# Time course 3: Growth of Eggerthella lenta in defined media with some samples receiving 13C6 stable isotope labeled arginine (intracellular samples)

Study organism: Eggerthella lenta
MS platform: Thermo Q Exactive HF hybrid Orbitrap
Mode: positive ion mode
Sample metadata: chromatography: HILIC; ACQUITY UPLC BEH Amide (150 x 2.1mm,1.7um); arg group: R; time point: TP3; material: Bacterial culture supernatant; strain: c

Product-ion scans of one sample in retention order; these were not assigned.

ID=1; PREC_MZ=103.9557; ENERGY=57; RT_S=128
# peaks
62.929 = 100
//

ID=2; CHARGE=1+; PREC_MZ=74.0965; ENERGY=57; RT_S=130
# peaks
74.060 = 1
74.097 = 100
//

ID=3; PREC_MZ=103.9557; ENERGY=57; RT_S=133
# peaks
62.929 = 100
//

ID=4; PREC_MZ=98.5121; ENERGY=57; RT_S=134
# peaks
55.935 = 33
56.943 = 100
57.935 = 7
57.943 = 2
70.065 = 4
72.937 = 95
73.938 = 3
90.948 = 37
//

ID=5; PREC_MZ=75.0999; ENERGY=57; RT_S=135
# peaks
75.100 = 100
//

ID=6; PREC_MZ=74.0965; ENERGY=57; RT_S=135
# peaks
74.060 = 1
74.097 = 100
//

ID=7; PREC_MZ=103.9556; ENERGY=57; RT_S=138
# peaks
62.929 = 100
//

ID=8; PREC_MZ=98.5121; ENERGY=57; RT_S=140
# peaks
55.935 = 35
56.942 = 100
57.935 = 7
57.943 = 2
70.065 = 4
72.937 = 93
73.938 = 2
90.948 = 38
//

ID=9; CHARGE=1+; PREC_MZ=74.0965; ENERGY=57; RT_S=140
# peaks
74.097 = 100
//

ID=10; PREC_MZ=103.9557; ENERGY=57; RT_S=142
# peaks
62.929 = 100
//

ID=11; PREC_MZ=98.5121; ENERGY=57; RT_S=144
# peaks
55.935 = 33
56.942 = 100
57.935 = 7
57.943 = 2
70.065 = 4
72.937 = 95
73.938 = 3
90.948 = 39
//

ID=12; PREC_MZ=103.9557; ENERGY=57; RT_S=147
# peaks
62.929 = 100
//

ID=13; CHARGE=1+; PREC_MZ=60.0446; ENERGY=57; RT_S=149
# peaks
57.964 = 100
//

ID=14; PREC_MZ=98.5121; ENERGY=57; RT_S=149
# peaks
55.935 = 32
56.942 = 100
57.935 = 7
57.943 = 3
70.065 = 3
72.937 = 100
73.938 = 2
90.948 = 44
//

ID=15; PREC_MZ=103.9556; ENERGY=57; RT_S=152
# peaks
62.929 = 100
//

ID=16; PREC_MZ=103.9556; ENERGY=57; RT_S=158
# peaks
62.929 = 100
//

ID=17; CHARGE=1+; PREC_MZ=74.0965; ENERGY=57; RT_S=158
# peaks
74.097 = 100
//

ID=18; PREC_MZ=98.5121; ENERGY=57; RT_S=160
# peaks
55.935 = 31
56.942 = 100
57.935 = 6
57.943 = 3
70.065 = 3
72.937 = 91
90.948 = 38
//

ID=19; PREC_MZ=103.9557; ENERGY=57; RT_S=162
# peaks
62.929 = 100
//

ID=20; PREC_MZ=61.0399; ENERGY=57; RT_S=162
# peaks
61.040 = 100
//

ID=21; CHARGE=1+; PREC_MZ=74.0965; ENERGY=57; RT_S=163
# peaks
74.097 = 100
//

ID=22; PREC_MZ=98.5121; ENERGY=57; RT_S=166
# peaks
55.935 = 35
56.942 = 100
57.935 = 8
57.943 = 3
70.065 = 3
72.937 = 98
73.938 = 3
90.948 = 53
//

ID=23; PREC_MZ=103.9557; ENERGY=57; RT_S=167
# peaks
62.929 = 100
//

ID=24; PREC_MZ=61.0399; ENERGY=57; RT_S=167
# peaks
51.945 = 2
61.040 = 100
//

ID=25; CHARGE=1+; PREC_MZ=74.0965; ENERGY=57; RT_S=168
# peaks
74.097 = 100
//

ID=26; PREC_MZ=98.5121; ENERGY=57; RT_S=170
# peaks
55.935 = 33
56.943 = 75
57.935 = 8
57.943 = 2
70.065 = 3
72.937 = 100
73.938 = 2
90.948 = 71
//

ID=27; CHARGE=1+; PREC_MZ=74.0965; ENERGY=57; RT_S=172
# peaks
74.097 = 100
//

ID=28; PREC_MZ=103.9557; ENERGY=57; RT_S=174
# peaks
62.929 = 100
//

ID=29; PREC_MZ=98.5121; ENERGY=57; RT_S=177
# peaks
55.935 = 32
56.943 = 96
57.935 = 7
70.065 = 3
72.937 = 100
73.938 = 2
90.948 = 43
//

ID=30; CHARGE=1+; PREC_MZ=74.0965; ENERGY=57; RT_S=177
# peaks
74.097 = 100
//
